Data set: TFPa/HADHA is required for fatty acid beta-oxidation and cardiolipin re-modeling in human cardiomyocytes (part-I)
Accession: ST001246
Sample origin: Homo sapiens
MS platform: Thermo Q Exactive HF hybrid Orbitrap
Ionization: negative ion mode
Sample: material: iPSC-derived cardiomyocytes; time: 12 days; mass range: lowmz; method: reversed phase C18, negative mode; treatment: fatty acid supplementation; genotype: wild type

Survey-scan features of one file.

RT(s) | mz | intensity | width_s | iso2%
307 | 481.3304 | 2.1e5 | 3 | -
307 | 890.5868 | 2.1e5 | 6 | -
307 | 774.5685 | 1.7e5 | 5 | -
307 | 122.0348 | 1.6e5 | 8 | -
307 | 185.1311 | 1.6e5 | 3 | -
307 | 760.5160 | 1.5e5 | 5 | -
307 | 116.9333 | 1.5e5 | 5 | -
307 | 827.5592 | 1.5e5 | 7 | -
307 | 331.2673 | 1.5e5 | 7 | -
307 | 873.5875 | 1.4e5 | 2 | -
307 | 102.9307 | 1.3e5 | 3 | -
307 | 818.5477 | 1.3e5 | 3 | -
307 | 508.3498 | 1.2e5 | 4 | -
307 | 822.5269 | 1.2e5 | 3 | -
308 | 212.1334 | 8.0e5 | 2 | -
308 | 157.0509 | 1.7e5 | 8 | -
308 | 164.0456 | 2.2e5 | 14 | -
308 | 115.0752 | 1.4e5 | 5 | -
308 | 127.0001 | 7.3e5 | 15 | -
308 | 114.9351 | 2.8e5 | 7 | -
308 | 302.0886 | 2.2e5 | 13 | -
308 | 582.5109 | 2.2e5 | 4 | -
308 | 121.0395 | 1.7e5 | 9 | -
308 | 272.0962 | 1.5e5 | 5 | -
308 | 420.3228 | 1.3e5 | 3 | -
308 | 826.5574 | 1.3e5 | 3 | -
308 | 341.1277 | 1.3e5 | 4 | -
308 | 585.4853 | 1.2e5 | 2 | -
309 | 344.1354 | 7.2e5 | 13 | -
309 | 854.5925 | 6.5e5 | 3 | -
309 | 568.4948 | 1.8e5 | 3 | -
309 | 142.0399 | 1.7e5 | 9 | -
309 | 171.1018 | 1.4e5 | 3 | -
309 | 918.5857 | 1.3e5 | 2 | -
309 | 148.0506 | 1.3e5 | 12 | -
310 | 120.0555 | 3.7e5 | 29 | -
310 | 450.3152 | 2.6e5 | 15 | -
310 | 119.0239 | 2.1e5 | 13 | -
310 | 612.5213 | 1.2e5 | 3 | -
310 | 212.0651 | 8.7e5 | 24 | -
310 | 786.5665 | 4.1e5 | 3 | -
310 | 212.0933 | 2.5e5 | 18 | -
310 | 112.9844 | 1.5e5 | 8 | -
310 | 145.0508 | 1.4e5 | 8 | -
310 | 123.0552 | 1.2e5 | 10 | -
311 | 212.0590 | 4.0e5 | 24 | -
311 | 776.5828 | 1.6e5 | 4 | -
311 | 212.0523 | 1.2e5 | 5 | -
312 | 230.0487 | 2.2e5 | 13 | -
312 | 672.4983 | 2.1e5 | 4 | -
312 | 211.2278 | 1.9e5 | 3 | -
312 | 212.9263 | 1.8e5 | 3 | -
312 | 790.5024 | 1.5e5 | 4 | -
313 | 822.4404 | 8.5e5 | 5 | 16
313 | 915.5974 | 5.9e5 | 5 | 19
313 | 804.5167 | 4.6e5 | 4 | -
313 | 394.2629 | 3.9e5 | 6 | -
313 | 907.5651 | 2.2e5 | 4 | -
313 | 1054.7890 | 1.9e5 | 4 | -
313 | 699.3578 | 1.2e5 | 4 | -
313 | 141.0000 | 5.5e5 | 7 | -
313 | 785.5095 | 3.9e5 | 4 | -
313 | 726.5268 | 3.6e5 | 4 | -
313 | 722.8820 | 3.3e5 | 4 | -
313 | 854.6238 | 2.8e5 | 3 | -
314 | 722.1590 | 3.1e5 | 4 | -
315 | 180.6334 | 6.5e5 | 4 | -
315 | 180.8791 | 5.7e5 | 4 | -
315 | 838.5987 | 4.6e5 | 4 | -
315 | 241.2169 | 3.4e5 | 8 | -
315 | 180.8843 | 3.0e5 | 5 | -
315 | 181.1303 | 1.2e5 | 4 | -
315 | 213.0206 | 1.3e5 | 5 | -
316 | 772.5514 | 8.0e5 | 5 | -
316 | 139.0059 | 4.3e5 | 9 | -
316 | 567.5109 | 3.6e5 | 3 | -
316 | 325.1842 | 3.4e5 | 8 | -
316 | 101.9325 | 2.7e5 | 7 | -
316 | 156.9800 | 1.5e5 | 5 | -
316 | 339.1999 | 1.5e5 | 4 | -
316 | 854.5895 | 6.7e5 | 4 | -
316 | 802.5980 | 5.0e5 | 5 | -
316 | 582.5300 | 2.7e5 | 3 | -
316 | 828.5768 | 2.3e5 | 4 | -
316 | 715.5778 | 2.0e5 | 3 | -
316 | 584.5018 | 1.9e5 | 2 | -
316 | 831.5362 | 1.4e5 | 5 | -
317 | 212.0859 | 9.2e5 | 56 | -
317 | 212.0900 | 4.0e5 | 7 | -
317 | 802.5617 | 1.4e5 | 5 | -
317 | 848.4549 | 4.4e5 | 5 | -
317 | 803.6015 | 2.7e5 | 3 | -
317 | 748.1411 | 2.5e5 | 5 | -
317 | 763.5501 | 1.7e5 | 4 | -
317 | 1080.8045 | 1.6e5 | 3 | -
317 | 749.9035 | 1.4e5 | 4 | -
318 | 748.1573 | 3.1e5 | 6 | -
318 | 208.3534 | 1.5e5 | 6 | -
318 | 187.1377 | 5.1e5 | 5 | -
318 | 830.5336 | 3.3e5 | 4 | -
318 | 933.5804 | 1.9e5 | 3 | -
319 | 187.3831 | 4.6e5 | 5 | -
319 | 187.3884 | 2.3e5 | 5 | -
319 | 311.1688 | 2.2e5 | 9 | -
319 | 198.1442 | 3.2e5 | 3 | -
319 | 304.2444 | 2.4e5 | 5 | -
319 | 718.5403 | 2.4e5 | 3 | -
320 | 894.6247 | 3.4e5 | 4 | -
320 | 866.5928 | 2.0e5 | 3 | -
320 | 198.1498 | 1.6e5 | 4 | -
320 | 198.3954 | 1.4e5 | 4 | -
320 | 533.4220 | 3.2e5 | 2 | -
320 | 826.5978 | 2.8e5 | 4 | -
320 | 687.5453 | 2.4e5 | 4 | -
320 | 874.5802 | 2.1e5 | 3 | -
320 | 828.6123 | 2.1e5 | 3 | -
321 | 215.8964 | 1.5e5 | 6 | -
321 | 815.6296 | 1.2e5 | 2 | -
322 | 212.0178 | 8.4e5 | 24 | -
322 | 567.5111 | 4.7e5 | 4 | -
322 | 212.0557 | 2.4e5 | 7 | -
322 | 900.5960 | 2.2e5 | 6 | -
322 | 212.0966 | 1.5e5 | 4 | -
322 | 174.6286 | 1.4e5 | 3 | -
323 | 728.5256 | 1.9e5 | 2 | -
323 | 816.5581 | 1.6e5 | 7 | -
323 | 819.5060 | 2.3e5 | 3 | -
323 | 304.2494 | 1.8e5 | 4 | -
323 | 204.6481 | 8.8e5 | 5 | -
323 | 744.5550 | 5.4e5 | 3 | -
323 | 204.8990 | 4.0e5 | 5 | -
323 | 819.0161 | 2.4e5 | 4 | -
324 | 230.0488 | 3.1e5 | 3 | -
324 | 191.6350 | 2.8e5 | 3 | -
324 | 191.6403 | 1.7e5 | 3 | -
324 | 181.1326 | 1.5e5 | 3 | -
324 | 204.6542 | 4.4e5 | 5 | -
324 | 819.6868 | 2.9e5 | 3 | -
324 | 204.9051 | 2.2e5 | 4 | -
324 | 794.5498 | 1.7e5 | 4 | -
324 | 191.8861 | 1.3e5 | 3 | -
325 | 745.5595 | 3.1e5 | 3 | -
325 | 800.5623 | 1.8e5 | 3 | -
325 | 282.2520 | 2.6e5 | 5 | -
326 | 393.2844 | 1.4e5 | 1 | -
327 | 828.6137 | 1.4e5 | 2 | -
328 | 212.0553 | 2.2e5 | 8 | -
328 | 212.1302 | 8.1e5 | 8 | -
328 | 596.7918 | 1.3e5 | 3 | -
328 | 212.1001 | 1.2e5 | 7 | -
329 | 621.5211 | 6.1e5 | 5 | -
329 | 149.1314 | 4.0e5 | 4 | -
329 | 149.1353 | 2.3e5 | 4 | -
329 | 145.6276 | 2.0e5 | 4 | -
329 | 149.3824 | 1.8e5 | 3 | -
329 | 628.5165 | 1.5e5 | 4 | -
329 | 610.5054 | 1.3e5 | 4 | -
329 | 894.6242 | 3.8e5 | 5 | -
329 | 791.6298 | 3.7e5 | 4 | -
329 | 212.0932 | 2.1e5 | 9 | -
330 | 212.0900 | 3.9e5 | 99 | -
330 | 696.4879 | 2.6e5 | 3 | -
330 | 208.3506 | 1.6e5 | 13 | -
330 | 600.5044 | 7.7e5 | 4 | -
330 | 838.5988 | 2.5e5 | 3 | -
330 | 211.2272 | 2.2e5 | 4 | -
330 | 178.0613 | 1.7e5 | 4 | -
330 | 107.0238 | 1.2e5 | 3 | -
331 | 852.6136 | 8.0e5 | 4 | -
331 | 580.5316 | 3.2e5 | 4 | -
331 | 566.5152 | 2.1e5 | 2 | -
331 | 786.6120 | 1.8e5 | 3 | -
331 | 215.8983 | 1.7e5 | 23 | -
331 | 912.5966 | 1.5e5 | 3 | -
331 | 157.0509 | 1.5e5 | 5 | -
331 | 145.0508 | 1.4e5 | 5 | -
331 | 926.6123 | 1.4e5 | 5 | -
331 | 179.1312 | 1.3e5 | 4 | -
331 | 106.0398 | 3.3e5 | 13 | -
331 | 826.5975 | 2.0e5 | 4 | -
331 | 798.5278 | 1.3e5 | 2 | -
332 | 198.0587 | 2.0e5 | 13 | -
332 | 141.0001 | 5.5e5 | 16 | -
333 | 313.0785 | 8.4e5 | 3 | -
333 | 239.0593 | 8.4e5 | 4 | -
333 | 871.6273 | 3.8e5 | 6 | -
333 | 223.0278 | 2.9e5 | 3 | -
333 | 777.5644 | 2.3e5 | 2 | -
333 | 434.3384 | 1.8e5 | 4 | -
333 | 148.0505 | 1.5e5 | 5 | -
333 | 211.1523 | 1.2e5 | 7 | -
333 | 166.0397 | 1.2e5 | 2 | -
333 | 842.5927 | 6.4e5 | 6 | -
333 | 298.1300 | 2.9e5 | 12 | -
333 | 856.6089 | 1.5e5 | 3 | -
333 | 465.3262 | 1.5e5 | 3 | -
334 | 849.5472 | 1.9e5 | 6 | -
334 | 762.5452 | 1.7e5 | 3 | -
334 | 171.1381 | 1.3e5 | 5 | -
334 | 214.0798 | 6.2e5 | 118 | -
